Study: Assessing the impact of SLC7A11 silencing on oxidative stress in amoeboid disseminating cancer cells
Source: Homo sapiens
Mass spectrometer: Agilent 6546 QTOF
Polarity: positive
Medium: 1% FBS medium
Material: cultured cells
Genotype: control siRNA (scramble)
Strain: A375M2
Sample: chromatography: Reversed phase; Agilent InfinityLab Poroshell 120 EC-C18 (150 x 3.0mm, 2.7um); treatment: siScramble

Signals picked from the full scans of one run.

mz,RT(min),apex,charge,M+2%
216.122,8.93,6.4e3,-,-
326.868,8.93,5.7e3,-,-
213.122,8.94,1.0e4,-,-
357.071,8.94,7.2e3,-,-
206.928,8.94,4.7e3,-,-
118.927,8.96,7.5e3,-,-
263.174,8.96,4.7e3,-,-
246.933,8.99,1.6e4,-,-
265.114,8.99,1.3e4,-,-
457.042,8.99,1.1e4,-,-
143.081,8.99,1.0e4,-,-
287.096,8.99,9.8e3,-,-
109.942,8.99,8.9e3,-,-
215.138,8.99,8.7e3,-,-
155.117,8.99,8.2e3,-,-
169.132,8.99,8.2e3,-,-
479.024,8.99,7.4e3,-,-
102.942,8.99,7.0e3,-,-
281.078,8.99,5.5e3,-,-
786.765,8.99,5.0e3,-,-
231.119,9.01,1.6e4,-,-
158.095,9.01,7.5e3,-,-
308.193,9.01,5.5e3,-,-
128.070,9.03,1.8e4,-,-
100.075,9.03,8.1e3,-,-
100.039,9.03,8.1e3,-,-
409.202,9.03,6.3e3,-,-
214.927,9.04,1.9e4,-,-
566.843,9.04,1.2e4,-,-
126.936,9.04,1.2e4,-,-
398.873,9.04,6.2e3,-,-
211.143,9.04,6.0e3,-,-
255.943,9.04,4.5e3,-,-
218.939,9.06,1.3e4,-,-
140.949,9.06,1.1e4,-,-
327.199,9.06,6.0e3,-,-
882.565,9.06,5.7e3,1,-
478.807,9.06,5.3e3,-,-
100.963,9.06,5.1e3,-,-
136.061,9.06,4.9e3,-,-
198.939,9.08,2.2e4,-,-
450.809,9.08,1.2e4,-,-
441.786,9.08,8.0e3,2,-
176.979,9.08,5.7e3,-,-
365.156,9.08,5.7e3,-,-
230.889,9.08,5.1e3,-,-
272.148,9.08,5.0e3,-,-
223.140,9.09,1.1e4,-,-
239.966,9.09,1.0e4,-,-
414.839,9.09,6.3e3,-,-
200.937,9.09,5.6e3,-,-
180.929,9.11,2.0e4,1,-
117.930,9.11,1.6e4,-,-
372.870,9.11,1.1e4,-,-
282.892,9.11,8.4e3,1,37
604.789,9.11,8.2e3,-,-
302.891,9.11,6.8e3,-,-
218.910,9.11,5.8e3,-,-
127.072,9.11,5.3e3,-,-
530.341,9.11,5.2e3,-,-
599.387,9.13,1.3e4,1,-
136.930,9.13,1.1e4,-,-
578.363,9.13,6.1e3,1,-
258.881,9.14,9.4e3,-,-
626.769,9.14,7.8e3,-,-
304.886,9.14,7.1e3,-,-
278.905,9.14,5.9e3,-,-
320.851,9.14,5.1e3,-,-
202.179,9.14,4.6e3,-,-
227.174,9.16,1.5e4,1,-
100.112,9.16,8.0e3,-,-
158.968,9.16,7.5e3,-,-
118.946,9.16,7.3e3,-,-
410.816,9.16,7.2e3,-,-
110.008,9.16,6.5e3,-,-
210.073,9.16,5.5e3,-,-
233.890,9.16,4.5e3,-,-
298.869,9.18,1.8e4,-,-
236.908,9.18,5.6e3,-,-
648.754,9.18,5.4e3,-,-
363.161,9.19,2.5e4,1,-
124.075,9.21,1.6e4,-,-
193.094,9.24,1.7e4,-,-
102.091,9.24,9.5e3,-,-
128.001,9.26,1.8e4,-,-
332.076,9.26,1.1e4,-,-
143.996,9.26,1.0e4,-,-
112.006,9.26,9.1e3,-,-
107.048,9.26,9.0e3,-,-
348.054,9.26,7.2e3,-,-
719.983,9.26,6.2e3,-,-
224.905,9.26,5.4e3,-,-
329.109,9.28,2.4e4,1,-
490.097,9.28,2.3e4,-,-
139.025,9.28,1.6e4,-,-
165.053,9.28,1.2e4,-,-
120.080,9.28,1.1e4,-,-
440.860,9.28,1.1e4,-,-
287.084,9.28,8.9e3,-,-
488.132,9.28,8.0e3,-,-
